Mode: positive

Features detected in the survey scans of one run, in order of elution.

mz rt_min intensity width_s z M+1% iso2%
142.991 7.11 3.2e1 13 - - -
178.993 7.11 2.5e1 10 - - -
159.960 7.12 1.1e1 11 - - -
102.950 7.12 7.1e0 8 - - -
155.002 7.14 2.1e1 14 - - -
183.924 7.14 1.6e1 17 - - -
239.897 7.14 8.5e0 7 - - -
185.924 7.16 2.7e1 56 - - -
281.047 7.16 1.5e1 17 - - -
114.967 7.18 3.5e1 17 - - -
128.952 7.18 3.0e1 116 - - -
241.884 7.18 1.4e1 14 - - -
223.061 7.18 8.8e0 10 - - -
147.931 7.19 2.2e1 8 - - -
189.928 7.19 1.8e1 11 - - -
291.887 7.19 1.3e1 7 - - -
297.869 7.19 8.1e0 5 - - -
179.063 7.19 7.3e0 9 - - -
163.038 7.21 2.2e1 5 - - -
179.070 7.21 1.0e1 10 - - -
102.967 7.21 6.1e0 8 - - -
283.854 7.21 5.1e0 10 - - -
185.921 7.23 2.8e1 13 - - -
300.852 7.23 1.4e1 26 - - -
250.860 7.23 1.0e1 11 - - -
109.513 7.23 7.1e0 14 - - -
446.760 7.23 7.1e0 7 - - -
133.977 7.24 4.2e1 7 - - -
304.848 7.24 1.7e1 10 - - -
100.844 7.24 8.1e0 8 - - -
178.988 7.26 2.4e1 9 - - -
111.518 7.26 1.9e1 10 - - -
223.984 7.26 1.5e1 6 - - -
118.966 7.26 1.0e1 9 - - -
153.961 7.28 2.1e1 66 - - -
260.885 7.31 1.7e1 5 - - -
153.127 7.31 1.4e1 29 - - -
125.966 7.33 3.8e1 8 - - -
181.922 7.33 1.9e1 32 - - -
112.958 7.35 3.0e1 48 - - -
